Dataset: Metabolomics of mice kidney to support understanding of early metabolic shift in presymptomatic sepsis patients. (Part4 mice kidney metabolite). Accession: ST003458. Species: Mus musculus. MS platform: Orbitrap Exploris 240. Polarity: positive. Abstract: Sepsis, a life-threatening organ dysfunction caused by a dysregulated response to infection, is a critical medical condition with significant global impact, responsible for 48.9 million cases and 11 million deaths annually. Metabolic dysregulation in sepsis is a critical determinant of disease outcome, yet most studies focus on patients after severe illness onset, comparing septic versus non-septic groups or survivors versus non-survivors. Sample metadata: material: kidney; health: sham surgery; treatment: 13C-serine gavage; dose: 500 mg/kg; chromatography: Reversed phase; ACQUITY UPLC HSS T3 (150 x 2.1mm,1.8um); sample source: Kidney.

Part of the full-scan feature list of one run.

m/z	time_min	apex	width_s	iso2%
540.332	9.72	3.7e5	10	-
294.920	9.72	2.8e5	2	-
177.112	9.72	1.8e5	4	-
584.359	9.74	5.1e5	10	-
372.347	9.74	3.9e5	4	-
557.414	9.74	1.6e5	11	-
444.362	9.75	5.1e5	5	-
394.330	9.75	2.0e5	3	-
449.318	9.75	1.9e5	3	-
788.092	9.77	2.3e5	3	-
343.296	9.78	2.3e5	9	-
535.401	9.78	1.3e5	11	-
267.194	9.79	1.9e5	5	-
406.121	9.80	2.2e5	4	-
209.190	9.81	1.5e5	5	-
316.285	9.82	3.1e5	4	-
214.217	9.86	2.0e5	4	-
383.141	9.86	1.6e5	4	-
339.214	9.86	1.2e5	4	-
571.931	9.88	1.3e5	17	-
343.332	9.90	6.9e5	5	-
227.201	9.91	2.9e5	6	-
289.237	9.91	2.1e5	4	-
311.219	9.91	1.5e5	6	-
571.429	9.92	2.5e5	18	-
253.216	9.92	1.8e5	7	-
412.379	9.93	2.2e5	4	-
243.195	9.95	1.8e5	8	-
614.448	9.95	1.4e5	3	-
356.352	9.95	1.3e5	3	-
285.242	9.96	3.2e5	9	-
329.211	9.96	1.8e5	4	-
570.422	9.96	1.6e5	4	-
127.112	9.96	1.3e5	7	-
568.340	9.97	1.2e6	5	8
526.395	9.98	1.7e5	3	-
463.131	9.99	1.5e6	4	22
371.101	9.99	4.2e5	4	-
480.157	9.99	3.9e5	4	-
445.120	9.99	3.4e5	4	23
297.083	9.99	3.2e5	4	-
223.064	9.99	2.5e5	5	-
167.055	9.99	1.7e5	3	-
482.369	9.99	1.5e5	3	-
358.241	10.00	1.4e5	5	-
544.340	10.02	1.2e6	4	-
353.230	10.04	3.6e5	9	-
367.251	10.04	1.6e5	4	-
400.342	10.04	1.5e5	4	-
272.258	10.05	1.3e6	5	-
294.240	10.05	2.8e5	5	-
332.251	10.05	2.1e5	13	-
163.977	10.07	9.6e5	3	-
294.920	10.07	3.5e5	3	-
149.961	10.07	1.9e5	3	-
549.918	10.12	1.2e5	14	-
360.363	10.14	1.8e5	5	-
228.232	10.15	9.3e5	5	-
549.416	10.15	2.4e5	16	-
250.214	10.15	1.6e5	4	-
313.274	10.19	5.4e5	11	-
321.240	10.19	1.3e5	13	-
299.258	10.20	7.4e5	9	-
281.247	10.20	1.5e5	59	-
320.316	10.23	1.7e5	5	-
303.289	10.23	1.3e5	5	-
261.242	10.25	5.5e5	4	-
722.505	10.26	2.0e5	7	-
363.172	10.28	7.3e5	4	-
385.154	10.28	4.1e5	4	-
394.214	10.28	1.8e5	3	-
678.479	10.28	1.8e5	8	-
311.295	10.28	1.6e5	7	-
344.316	10.28	1.3e5	3	-
283.263	10.29	3.9e5	168	-
305.269	10.29	1.5e5	5	-
326.269	10.29	1.5e5	9	-
325.235	10.31	2.7e5	5	-
634.453	10.31	2.1e5	9	-
370.295	10.32	2.2e5	11	-
590.427	10.34	2.0e5	9	-
546.400	10.34	1.9e5	9	-
527.403	10.34	1.6e5	18	-
414.322	10.36	1.4e5	11	-
502.374	10.40	1.3e5	10	-
458.348	10.41	1.5e5	9	-
449.254	10.42	1.9e5	5	-
282.279	10.42	1.8e5	7	-
471.236	10.43	3.7e5	5	-
364.342	10.43	3.5e5	5	-
444.299	10.43	2.4e5	5	-
487.210	10.43	1.9e5	4	-
371.101	10.46	6.2e5	5	18
403.128	10.46	1.4e5	4	-
776.573	10.47	1.4e5	5	-
228.232	10.51	3.9e5	7	-
732.548	10.51	2.0e5	10	-
314.269	10.53	1.6e5	4	-
689.524	10.53	1.6e5	4	-
645.499	10.55	1.6e5	11	-
408.369	10.56	4.8e5	5	-
279.232	10.56	1.6e5	15	-
488.325	10.57	6.5e5	5	-
515.263	10.57	2.5e5	4	-
493.281	10.57	2.1e5	4	-
600.468	10.58	5.6e5	5	-
379.238	10.59	4.4e5	5	-
250.086	10.60	2.9e5	5	-
557.446	10.60	2.1e5	5	-
362.212	10.60	1.8e5	5	-
512.416	10.62	6.4e5	5	-
188.128	10.63	2.4e5	7	-
505.390	10.63	1.4e5	26	-
194.115	10.64	7.2e5	6	-
352.246	10.64	1.4e5	4	-
320.279	10.64	1.3e5	4	-
303.253	10.65	1.3e6	5	-
285.242	10.65	1.1e6	5	-
172.133	10.65	8.2e5	7	-
341.209	10.65	3.3e5	4	-
173.117	10.65	2.1e5	8	-
125.096	10.66	1.3e5	24	-
380.337	10.67	1.4e5	21	-
776.573	10.68	1.4e5	6	-
452.395	10.69	5.8e5	5	-
532.352	10.69	5.4e5	5	-
727.451	10.69	1.9e5	6	-
261.221	10.71	1.9e5	5	-
688.521	10.74	3.5e5	5	-
705.437	10.74	2.7e5	5	-
401.337	10.74	1.8e5	4	-
644.495	10.75	4.7e5	5	-
683.425	10.75	3.9e5	5	-
661.411	10.78	5.1e5	6	-
601.472	10.78	2.0e5	6	-
556.442	10.80	6.1e5	6	-
576.378	10.80	2.8e5	5	-
503.887	10.80	1.6e5	21	-
483.377	10.80	1.3e5	13	-
639.398	10.81	6.0e5	5	-
496.421	10.81	5.5e5	5	-
529.383	10.81	1.7e5	5	-
507.369	10.82	1.7e5	5	-
617.385	10.84	7.3e5	6	-
716.516	10.85	1.3e5	5	-
468.390	10.86	5.4e5	6	-
595.372	10.87	8.8e5	5	-
336.326	10.87	3.5e5	11	-
485.356	10.87	2.1e5	5	-
424.364	10.88	3.3e5	6	-
463.343	10.88	2.5e5	5	-
573.359	10.90	9.0e5	6	-
540.447	10.91	3.4e5	5	-
441.330	10.91	2.8e5	6	-
620.404	10.91	1.7e5	5	-
820.600	10.93	1.5e5	6	-
551.346	10.94	9.2e5	5	-
368.425	10.96	3.2e5	82	-
421.340	10.96	1.3e5	3	-
399.359	10.97	4.9e5	5	-
397.304	10.97	1.6e5	5	-
529.332	10.98	7.8e5	6	-
776.573	10.98	3.0e5	5	-
87.078	10.98	1.9e5	7	-
468.290	10.98	1.4e5	5	-
732.547	11.00	5.1e5	5	-
584.472	11.00	1.8e5	6	-
507.319	11.01	6.1e5	6	-
664.427	11.01	1.3e5	3	-
688.521	11.02	6.8e5	5	-
255.232	11.02	3.8e5	6	-
540.411	11.02	2.3e5	7	-
253.214	11.03	7.2e5	5	-
952.579	11.03	2.4e5	5	-
237.221	11.03	2.2e5	5	-
644.495	11.05	9.4e5	5	8
485.306	11.05	4.2e5	5	-
496.385	11.05	2.2e5	6	-
87.077	11.05	2.2e5	3	-
600.468	11.09	1.3e6	5	-
908.553	11.09	3.0e5	6	-
71.086	11.10	2.4e5	17	-
672.490	11.10	2.0e5	5	-
452.359	11.10	1.5e5	5	-
429.241	11.11	1.6e5	12	-
312.363	11.12	2.0e5	11	-
358.368	11.12	1.6e5	5	-
413.266	11.13	1.1e6	11	-
864.526	11.13	3.4e5	7	-
746.562	11.13	1.4e5	9	-
628.464	11.14	2.2e5	6	-
820.500	11.17	4.1e5	6	-
292.285	11.19	3.9e5	5	-
584.437	11.19	2.9e5	5	-
297.240	11.19	1.8e5	5	-
675.262	11.19	1.3e5	5	-
659.288	11.20	3.3e5	5	-
512.316	11.20	1.4e5	4	-
513.322	11.20	1.3e5	16	-
380.337	11.21	1.1e6	5	-
776.474	11.21	4.2e5	6	-
637.305	11.21	2.6e5	5	-
407.337	11.21	1.5e5	5	-
363.311	11.22	7.2e5	5	-
319.284	11.23	9.9e5	5	-
336.311	11.23	6.7e5	5	-
732.447	11.25	3.3e5	6	-
269.248	11.27	3.2e5	7	-
309.240	11.29	1.3e5	7	-
688.421	11.30	2.8e5	6	-
280.264	11.31	2.4e5	5	-
600.368	11.31	1.5e5	6	-
644.395	11.33	2.2e5	7	-
349.238	11.34	1.8e5	5	-
289.274	11.39	2.0e5	39	-
790.589	11.39	1.5e5	7	-
746.563	11.41	2.7e5	9	-
702.537	11.45	4.4e5	9	-
554.410	11.46	2.0e5	22	-
658.510	11.48	5.6e5	8	-
553.408	11.49	4.9e5	26	-
548.452	11.49	1.8e5	30	-
614.484	11.50	9.2e5	8	8
700.266	11.50	1.3e5	72	-
703.575	11.53	3.2e5	58	-
570.458	11.55	9.0e5	9	9
661.312	11.56	2.8e5	106	-
526.432	11.57	1.1e6	8	7
699.268	11.60	3.5e5	100	-
485.812	11.61	9.8e5	3	-
482.405	11.61	8.6e5	9	-
503.822	11.61	4.8e5	3	-
294.920	11.61	4.1e5	3	-
149.961	11.61	1.9e5	2	-
507.794	11.61	1.6e5	5	-
394.353	11.65	2.9e5	9	-
277.214	11.65	1.5e5	7	-
438.379	11.66	5.7e5	9	-
255.232	11.66	4.9e5	5	-
371.363	11.66	2.5e5	5	-
272.258	11.66	1.9e5	7	-
237.221	11.66	1.4e5	7	-
734.570	11.66	1.3e5	99	-
790.589	11.66	1.3e5	6	-
339.251	11.67	1.6e5	5	-
377.326	11.67	1.4e5	20	-
315.253	11.68	4.4e5	7	-
746.563	11.70	2.4e5	7	-
372.319	11.72	2.9e5	13	-
660.309	11.75	9.0e5	115	-
683.294	11.75	6.7e5	115	-
702.537	11.75	3.3e5	8	-
371.316	11.76	1.1e6	13	-
554.176	11.76	5.9e5	5	33
371.101	11.76	3.0e5	5	-
393.298	11.76	2.9e5	11	-
698.264	11.77	1.1e6	118	-
537.150	11.77	1.4e5	4	-
658.510	11.79	5.8e5	7	-
340.358	11.79	1.9e5	25	-
614.484	11.82	6.6e5	8	-
684.297	11.82	1.3e5	67	-
369.384	11.83	2.1e5	8	-
704.578	11.83	1.6e5	52	-
430.389	11.84	6.7e5	7	-
427.378	11.84	2.4e5	36	-
350.327	11.84	1.3e5	50	-
570.458	11.86	8.1e5	7	-
526.432	11.89	9.2e5	7	-
686.505	11.89	1.8e5	8	-
440.410	11.91	1.1e6	5	-
377.229	11.92	2.2e5	5	-
270.279	11.92	1.5e5	6	-
483.409	11.93	2.5e5	7	-
678.338	11.95	4.6e5	99	-
87.082	11.99	5.7e5	3	-
642.479	11.99	2.4e5	9	-
694.496	11.99	1.6e5	65	-
300.290	12.00	3.7e5	6	-
533.280	12.00	1.8e5	7	-
388.394	12.01	2.3e5	7	-
598.453	12.03	3.0e5	9	-
691.351	12.06	1.5e5	56	-
554.429	12.10	3.0e5	9	-
388.342	12.13	1.6e5	6	-
702.537	12.14	1.5e5	6	-
510.400	12.16	3.3e5	9	-
278.245	12.17	9.0e5	6	-
658.510	12.18	1.9e5	8	-
294.920	12.19	5.3e5	3	-
149.961	12.19	4.1e5	3	-
281.912	12.19	1.4e5	106	-
466.374	12.22	2.2e5	9	-
344.316	12.22	1.7e5	7	-
614.484	12.24	1.9e5	8	-
337.272	12.25	1.3e5	23	-
686.505	12.27	1.3e5	7	-
570.458	12.28	2.8e5	6	-
485.812	12.29	1.3e6	3	-
294.920	12.29	9.4e5	3	-
503.822	12.29	6.7e5	3	-
642.480	12.29	2.4e5	7	-
149.961	12.29	2.4e5	5	-
665.461	12.29	1.3e5	140	-
526.432	12.30	3.3e5	7	-
482.405	12.37	2.8e5	7	-
385.379	12.39	1.8e5	7	-
369.240	12.39	1.5e5	7	-
313.274	12.41	5.6e5	8	-
331.284	12.41	5.6e5	7	-
438.379	12.41	2.8e5	7	-
479.371	12.43	3.4e5	33	-
289.274	12.43	3.0e5	11	-
439.379	12.43	2.1e5	27	-
394.353	12.44	2.0e5	8	-
427.303	12.45	2.2e5	7	-
350.327	12.45	1.7e5	8	-
333.300	12.46	2.7e5	11	-
554.428	12.46	2.2e5	8	-
348.275	12.49	2.2e5	7	-
510.400	12.52	2.0e5	8	-
716.552	12.60	1.3e5	12	-
672.526	12.66	2.0e5	12	-
628.501	12.72	2.7e5	12	-
163.977	12.77	7.1e5	3	-
584.473	12.78	3.7e5	12	-
540.447	12.82	4.1e5	13	-
496.421	12.86	4.6e5	13	-
445.120	12.86	1.3e5	7	-
282.279	12.92	1.1e6	6	-
452.395	12.92	3.3e5	14	-
408.368	12.92	1.6e5	13	-
304.261	12.93	2.9e5	6	-
397.272	13.00	1.3e5	9	-
628.501	13.01	1.7e5	8	-
373.311	13.01	1.3e5	6	-
374.307	13.02	5.2e5	6	-
379.263	13.02	2.8e5	6	-
691.529	13.02	1.4e5	3	-
257.247	13.02	1.4e5	7	-
362.327	13.03	6.6e5	7	-
239.237	13.03	6.2e5	7	-
388.323	13.03	2.0e5	7	-
357.281	13.03	2.0e5	6	-
393.278	13.03	1.5e5	7	-
818.605	13.04	1.5e5	14	-
584.473	13.05	2.4e5	6	-
270.279	13.07	1.4e5	9	-
540.447	13.08	2.4e5	8	-
672.526	13.14	1.3e5	8	-
496.421	13.17	2.5e5	7	-
628.502	13.20	1.7e5	9	-
584.473	13.28	2.2e5	10	-
540.447	13.29	2.6e5	10	-
503.822	13.31	1.2e6	3	-
470.812	13.31	5.5e5	3	-
294.920	13.31	4.7e5	4	-
507.794	13.31	2.7e5	4	-
521.773	13.31	2.5e5	5	-
149.961	13.34	2.4e5	4	-
181.987	13.34	1.5e5	5	-
496.421	13.38	3.0e5	9	-
452.395	13.42	2.1e5	11	-
408.368	13.46	1.3e5	10	-
427.391	13.54	1.8e5	7	-
303.289	13.54	1.3e5	11	-
702.214	13.62	1.7e5	12	53
672.526	13.70	1.4e5	7	-
628.501	13.78	2.1e5	7	-
340.394	13.78	1.3e5	22	-
366.373	13.80	2.7e5	31	-
281.246	13.82	1.4e5	8	-
584.473	13.83	2.4e5	7	-
540.447	13.91	2.7e5	7	-
496.421	13.98	2.9e5	8	-
452.395	14.05	2.8e5	7	-
303.289	14.08	2.6e5	8	-
408.368	14.08	1.9e5	8	-
470.812	14.11	2.6e5	8	-
471.796	14.11	2.2e5	3	-
364.342	14.11	1.5e5	8	-
485.811	14.14	8.2e5	4	-
294.920	14.14	6.3e5	4	-
503.822	14.14	4.4e5	4	-
149.961	14.14	3.6e5	3	-
148.977	14.14	3.0e5	5	-
181.987	14.14	2.4e5	5	-
131.950	14.14	2.1e5	5	-
483.816	14.14	1.7e5	5	-
347.316	14.14	1.5e5	7	-
507.794	14.14	1.5e5	6	-
297.279	14.15	1.8e5	9	-
655.262	14.21	2.0e5	37	-
503.822	14.24	3.4e5	5	-
632.277	14.34	2.9e5	38	-
670.233	14.39	2.8e5	43	-
654.259	14.41	5.7e5	47	-
649.304	14.44	3.5e5	42	-
356.280	14.46	1.6e5	7	-
163.977	14.77	1.4e6	3	-
149.961	14.77	3.4e5	4	-
294.920	14.77	2.9e5	4	-
181.987	14.77	2.2e5	5	-
148.977	14.77	2.2e5	6	-
412.379	14.84	2.6e5	9	-
362.298	14.89	1.7e5	9	-
629.196	14.90	1.7e5	8	-
